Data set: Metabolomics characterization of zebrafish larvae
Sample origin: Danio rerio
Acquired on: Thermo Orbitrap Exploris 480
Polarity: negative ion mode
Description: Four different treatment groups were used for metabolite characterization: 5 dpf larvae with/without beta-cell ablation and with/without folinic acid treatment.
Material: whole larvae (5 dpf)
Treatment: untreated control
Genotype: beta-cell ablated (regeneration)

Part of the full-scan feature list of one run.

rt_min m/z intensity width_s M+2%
3.96 328.045 1.2e5 6 -
3.96 183.016 1.0e5 10 -
3.96 352.013 9.4e4 14 -
3.96 224.999 7.5e4 21 -
3.96 538.268 6.1e4 6 -
3.97 153.086 4.1e5 46 -
3.97 186.114 3.3e5 21 -
3.97 277.096 2.9e5 10 54
3.97 508.341 1.9e5 7 -
3.97 438.104 8.4e4 8 -
3.97 375.225 7.7e4 7 -
3.97 291.065 6.5e4 7 -
3.98 470.130 8.6e4 10 -
3.98 165.099 7.5e4 16 -
4.00 154.026 5.4e5 12 -
4.00 79.030 4.3e5 5 -
4.00 373.078 1.8e5 15 -
4.00 341.052 1.0e5 8 -
4.00 505.183 7.7e4 5 -
4.00 475.172 6.2e4 7 -
4.01 166.103 5.5e5 18 -
4.01 234.080 3.3e5 37 -
4.01 210.044 2.7e5 12 -
4.01 153.869 2.1e5 12 -
4.01 155.866 1.4e5 8 -
4.01 488.309 9.3e4 30 -
4.01 222.063 6.8e4 18 -
4.02 141.020 2.2e5 25 -
4.02 115.040 1.8e5 19 -
4.02 138.067 1.5e5 52 -
4.02 357.102 6.5e4 35 -
4.04 162.023 1.9e5 18 -
4.04 894.547 1.1e5 14 -
4.04 280.036 1.0e5 10 -
4.04 168.037 8.9e4 15 -
4.05 310.046 6.8e4 8 -
4.06 166.051 2.6e5 16 -
4.06 896.545 9.3e4 13 -
4.08 893.545 2.1e5 16 -
4.08 158.082 8.0e4 23 -
4.11 116.929 6.1e5 28 -
4.11 102.957 6.3e4 20 -
4.13 117.056 4.3e5 3 -
4.13 187.072 7.4e4 19 -
4.13 202.066 6.7e4 14 -
4.14 193.086 2.9e5 23 -
4.14 95.025 2.7e5 13 -
4.14 94.981 7.5e4 18 -
4.18 101.024 4.6e5 17 -
4.18 117.056 3.9e5 10 -
4.20 131.010 7.5e4 14 -
4.22 489.302 1.0e5 32 -
4.24 99.009 3.7e5 7 -
4.24 487.306 3.3e5 33 -
4.24 159.030 1.5e5 38 -
4.25 106.041 1.6e5 92 -
4.25 259.130 6.5e4 31 -
4.26 201.040 2.3e5 30 -
4.26 221.039 2.0e5 151 -
4.26 277.086 1.3e5 29 -
4.26 263.044 1.2e5 16 -
4.26 171.030 9.7e4 33 -
4.26 194.906 7.5e4 12 -
4.26 313.079 7.0e4 28 -
4.27 79.030 5.3e5 29 -
4.27 201.113 3.9e5 23 -
4.27 165.041 1.7e5 25 -
4.27 239.060 6.3e4 24 -
4.27 274.068 6.2e4 14 -
4.28 91.004 8.5e4 24 -
4.28 227.067 6.6e4 14 -
4.29 219.051 2.3e5 35 -
4.29 259.112 1.2e5 42 -
4.29 244.046 7.7e4 31 -
4.29 494.335 7.1e4 31 -
4.29 218.103 7.0e4 31 -
4.34 255.028 4.2e5 35 -
4.34 201.027 2.0e5 18 -
4.34 115.015 1.0e5 10 -
4.35 174.964 7.5e4 21 -
4.36 158.021 9.3e4 16 -
4.37 257.025 1.4e5 35 -
4.37 298.042 6.9e4 25 -
4.38 88.004 4.5e5 41 -
4.38 187.024 2.7e5 71 -
4.38 243.034 2.7e5 29 -
4.38 354.040 7.4e4 21 -
4.38 405.104 6.8e4 26 -
4.39 270.040 6.0e5 14 -
4.39 332.058 2.9e5 18 -
4.39 528.149 8.4e4 10 -
4.39 829.607 8.0e4 58 -
4.39 389.055 7.6e4 29 -
4.39 247.046 6.0e4 19 -
4.40 420.098 2.4e5 16 -
4.40 272.037 2.1e5 14 -
4.40 237.017 1.2e5 18 -
4.40 280.031 9.7e4 29 -
4.42 297.059 2.8e5 16 -
4.42 635.195 1.1e5 14 -
4.42 120.020 6.3e4 9 -
4.43 469.134 5.9e5 12 -
4.43 235.060 4.0e5 20 -
4.43 104.025 3.4e5 58 -
4.43 236.069 1.5e5 18 -
4.43 294.113 1.4e5 14 -
4.43 357.080 1.0e5 25 -
4.44 99.009 5.9e5 3 -
4.44 271.043 7.8e4 14 -
4.45 530.158 2.3e5 16 -
4.45 352.043 2.1e5 26 -
4.45 266.015 9.3e4 18 -
4.45 158.941 8.3e4 12 -
4.45 245.103 7.2e4 33 -
4.45 343.061 6.2e4 36 -
4.46 151.040 2.2e5 57 -
4.46 294.056 1.4e5 28 -
4.46 105.038 1.1e5 41 -
4.46 611.158 9.9e4 23 -
4.47 294.067 2.1e5 28 -
4.47 161.936 1.7e5 18 -
4.47 222.063 1.0e5 22 -
4.47 294.050 7.9e4 8 -
4.47 158.939 7.2e4 26 -
4.47 895.560 6.9e4 40 -
4.48 159.939 3.5e5 23 -
4.48 122.976 6.5e4 59 -
4.49 234.076 1.3e5 20 -
4.49 122.025 1.3e5 15 -
4.49 73.522 1.2e5 26 -
4.49 210.983 9.9e4 28 -
4.49 588.170 9.0e4 10 -
4.49 564.344 8.0e4 7 -
4.49 551.137 7.0e4 11 -
4.49 760.492 5.9e4 36 -
4.51 283.264 4.3e5 99 -
4.51 362.072 3.1e5 29 -
4.51 215.073 1.7e5 18 -
4.51 376.087 1.0e5 23 -
4.51 480.120 9.7e4 16 -
4.51 394.009 7.2e4 14 -
4.51 178.037 6.6e4 20 -
4.51 149.995 6.5e4 31 -
4.51 207.040 6.5e4 11 -
4.51 226.013 6.2e4 35 -
4.52 103.015 8.5e4 62 -
4.52 420.080 6.6e4 23 -
4.52 203.946 6.2e4 16 -
4.53 204.942 1.2e5 16 -
4.53 189.004 7.1e4 29 -
4.53 333.989 6.9e4 16 -
4.53 302.051 6.9e4 19 -
4.55 110.976 4.8e5 3 -
4.55 208.986 2.6e5 35 -
4.55 338.074 7.0e4 19 -
4.56 229.997 2.2e5 33 -
4.57 103.004 2.0e5 62 -
4.59 160.038 9.0e4 14 -
4.60 347.049 9.4e4 11 -
4.60 259.076 7.7e4 19 -
4.60 294.050 6.7e4 10 -
4.61 111.009 3.3e5 11 -
4.61 85.030 2.9e5 23 -
4.61 189.034 1.4e5 24 -
4.63 88.004 3.8e5 5 -
4.63 407.071 1.3e5 10 -
4.63 94.013 6.3e4 70 -
4.64 846.548 1.3e5 37 -
4.64 82.961 8.3e4 12 -
4.64 428.049 8.1e4 14 -
4.65 116.929 5.0e5 7 -
4.65 303.003 4.7e5 12 -
4.65 196.045 2.1e5 19 -
4.65 315.003 1.3e5 12 -
4.65 141.020 1.1e5 56 -
4.65 105.017 9.2e4 23 -
4.65 112.972 6.7e4 11 -
4.66 810.508 9.1e4 23 -
4.68 819.529 8.1e4 28 -
4.69 300.987 6.5e4 14 -
4.71 295.031 9.0e4 20 -
4.71 237.055 8.5e4 21 -
4.71 849.547 7.4e4 33 -
4.71 174.982 7.1e4 76 -
4.73 88.004 4.4e5 12 -
4.73 282.252 8.9e4 75 -
4.73 862.560 6.9e4 23 -
4.74 85.030 2.9e5 20 -
4.74 845.544 2.6e5 38 -
4.74 145.014 1.3e5 43 -
4.74 468.101 1.3e5 24 -
4.74 219.015 9.5e4 27 -
4.76 116.929 4.5e5 3 -
4.76 191.020 3.9e5 52 -
4.76 112.988 3.8e5 34 -
4.76 109.041 2.3e5 44 -
4.76 71.014 1.6e5 39 -
4.76 377.055 1.3e5 31 -
4.76 237.025 1.3e5 24 -
4.76 347.027 1.1e5 19 -
4.77 111.009 4.1e5 27 -
4.77 486.111 9.1e4 18 -
4.77 277.057 8.1e4 19 -
4.77 202.091 6.0e4 19 -
4.78 234.026 2.5e5 29 -
4.78 481.246 7.8e4 26 -
4.78 227.011 6.1e4 22 -
4.80 216.015 3.6e5 31 -
4.80 109.986 1.0e5 44 -
4.80 269.106 7.5e4 20 -
4.81 200.024 5.0e5 12 -
4.81 116.929 4.9e5 5 -
4.81 295.067 2.1e5 23 -
4.82 293.176 2.0e5 137 -
4.82 837.525 8.3e4 28 -
4.83 200.998 8.0e4 20 -
4.85 263.140 1.0e5 14 -
4.86 482.254 7.2e4 16 -
4.87 79.030 5.0e5 5 -
4.87 343.098 1.1e5 15 -
4.87 141.017 6.5e4 12 -
4.88 150.067 4.4e5 16 -
4.88 95.025 3.0e5 87 -
4.88 142.999 2.9e5 44 -
4.88 172.098 1.7e5 20 -
4.88 83.014 7.7e4 23 -
4.88 106.078 7.1e4 15 -
4.88 227.202 6.2e4 12 -
4.89 254.015 3.6e5 54 -
4.89 349.098 2.3e5 39 -
4.89 278.090 2.1e5 29 -
4.89 133.060 1.5e5 16 -
4.89 164.035 8.3e4 22 -
4.90 324.060 5.0e5 37 -
4.91 79.031 2.3e5 5 -
4.91 391.033 6.0e4 10 -
4.94 762.577 1.0e5 27 -
4.94 293.151 7.4e4 21 -
4.95 149.064 9.9e4 18 -
4.95 132.038 7.8e4 14 -
4.97 202.066 6.4e4 29 -
4.97 111.020 6.1e4 34 -
4.99 323.062 1.2e5 14 -
4.99 155.010 1.1e5 14 -
4.99 161.017 7.4e4 16 -
5.01 162.021 4.8e5 14 -
5.01 354.048 1.1e5 12 -
5.02 88.004 3.9e5 16 -
5.03 171.066 3.9e5 22 -
5.03 874.560 1.8e5 26 -
5.03 888.576 8.5e4 25 -
5.03 257.206 7.3e4 15 -
5.04 99.009 6.5e5 11 -
5.04 871.560 4.1e5 27 -
5.04 85.030 3.0e5 4 -
5.04 117.028 1.3e5 15 -
5.05 786.508 2.4e5 33 -
5.05 127.001 8.8e4 78 -
5.10 291.099 9.4e4 25 -
5.11 85.030 2.9e5 14 -
5.11 148.062 1.4e5 24 -
5.12 134.047 3.0e5 21 -
5.13 116.929 4.7e5 5 -
5.13 143.046 8.2e4 20 -
5.13 184.038 6.5e4 17 -
5.13 202.091 6.1e4 17 -
5.13 135.022 6.0e4 21 -
5.14 111.009 1.8e5 17 -
5.14 227.104 1.1e5 21 -
5.15 144.049 6.7e5 20 -
5.15 228.062 7.0e4 19 -
5.18 143.039 1.1e5 4 -
5.18 192.990 1.0e5 15 -
5.19 158.046 6.8e4 49 -
5.20 171.008 3.5e5 17 -
5.20 194.906 7.8e4 12 -
5.22 116.929 4.8e5 39 -
5.22 220.065 9.1e4 25 -
5.23 200.019 6.6e4 18 -
5.24 89.024 3.1e5 4 -
5.26 143.033 4.4e5 18 -
5.27 235.046 3.6e5 40 -
5.27 293.052 2.4e5 13 -
5.27 136.028 1.8e5 19 -
5.27 191.108 1.6e5 134 -
5.27 181.072 1.6e5 20 -
5.27 173.005 1.6e5 18 -
5.27 107.054 1.3e5 14 -
5.27 143.039 1.3e5 7 -
5.27 302.057 9.4e4 11 -
5.27 180.013 7.7e4 17 -
5.27 309.048 7.0e4 14 -
5.28 747.566 1.4e5 45 -
5.28 171.043 1.3e5 15 -
5.28 452.105 7.8e4 8 -
5.28 222.044 6.1e4 17 -
5.30 135.025 7.0e4 9 -
5.31 745.569 1.4e5 39 -
5.31 99.030 1.3e5 14 -
5.31 180.034 1.3e5 14 -
5.31 135.038 9.9e4 13 -
5.31 182.075 8.9e4 13 -
5.31 314.208 8.7e4 18 -
5.31 837.597 8.3e4 7 -
5.31 261.061 7.9e4 16 -
5.31 362.072 7.2e4 30 -
5.31 230.065 6.9e4 20 -
5.32 204.022 1.0e5 13 -
5.33 357.080 6.2e4 22 -
5.35 330.061 1.3e5 14 36
5.35 135.038 8.6e4 9 -
5.36 352.043 9.1e4 13 -
5.37 178.072 3.1e5 20 -
5.37 89.007 1.8e5 16 -
5.37 103.015 1.0e5 21 -
5.37 239.079 9.9e4 15 -
5.38 589.176 2.9e5 13 -
5.38 195.087 1.4e5 17 -
5.38 99.030 9.6e4 8 -
5.39 279.039 2.7e5 20 -
5.39 281.036 9.7e4 24 -
5.40 225.063 1.9e5 11 -
5.40 261.128 1.8e5 16 -
5.40 286.068 6.4e4 16 -
5.41 744.566 3.5e5 35 -
5.41 99.009 3.2e5 25 -
5.41 73.030 3.1e5 15 -
5.41 215.073 2.1e5 11 -
5.41 748.568 1.2e5 24 -
5.41 252.063 1.1e5 13 -
5.41 141.989 1.1e5 14 -
5.41 529.155 9.3e4 17 -
5.41 294.063 8.5e4 13 -
5.41 305.070 8.4e4 18 -
5.41 247.045 7.7e4 14 -
5.41 162.030 7.7e4 3 -
5.41 91.031 6.5e4 5 -
5.41 814.515 6.3e4 21 -
5.41 202.091 6.3e4 13 -
5.42 394.099 1.1e5 10 -
5.44 254.087 3.8e5 22 -
5.44 253.083 1.0e5 17 -
5.46 79.030 5.7e5 14 -
5.46 553.152 8.2e4 16 -
5.46 362.108 6.5e4 13 -
5.47 201.058 5.3e5 12 -
5.47 90.028 5.3e5 7 -
5.47 471.149 3.3e5 20 -
5.47 825.547 2.6e5 22 -
5.47 290.063 1.3e5 19 -
5.47 286.127 1.3e5 16 -
5.47 289.037 1.2e5 3 -
5.47 200.061 1.2e5 11 -
5.47 761.581 1.2e5 20 -
5.47 89.028 1.2e5 7 -
5.47 225.098 9.7e4 11 -
5.47 333.063 7.7e4 9 -
5.47 270.040 6.6e4 19 -
5.48 235.060 1.6e5 28 -
5.48 344.118 1.1e5 20 -
5.48 204.068 7.9e4 9 -
5.48 167.013 7.7e4 18 -
5.48 244.985 6.3e4 58 -
5.49 294.038 1.3e5 27 -
5.50 137.986 1.3e5 19 -
5.50 216.053 7.6e4 17 -
5.51 307.067 1.6e5 29 -
5.51 264.074 1.5e5 22 -
5.51 115.021 1.2e5 15 -
5.51 89.021 1.2e5 20 -
5.53 102.010 1.8e5 53 -
5.54 190.052 1.9e5 18 -
5.55 85.004 6.6e5 4 -
5.55 88.004 4.3e5 41 -
5.55 91.031 1.2e5 19 -
5.55 202.091 6.3e4 8 -
5.56 300.092 7.2e4 22 -
5.57 104.025 3.0e5 58 -
5.57 186.046 2.1e5 17 -
5.57 289.038 1.1e5 4 -
5.57 194.906 1.1e5 4 -
5.57 289.068 9.9e4 21 -
5.58 281.051 4.0e5 24 -
5.58 348.092 2.1e5 21 -
5.58 299.075 1.4e5 20 -
5.58 274.053 1.4e5 26 -
5.58 192.053 1.2e5 10 -
5.58 297.059 8.3e4 18 -
5.58 406.098 6.4e4 17 -
5.59 333.094 2.0e5 17 -
5.59 141.019 1.3e5 6 -
5.59 263.041 1.2e5 30 -
5.59 227.059 7.8e4 26 -
5.59 469.134 6.6e4 9 -
5.59 533.176 6.2e4 9 -
5.60 457.134 1.0e5 11 -
5.60 235.109 6.9e4 9 -
5.64 326.111 3.0e5 20 -
5.64 304.067 2.2e5 20 -
5.64 91.029 1.4e5 21 -
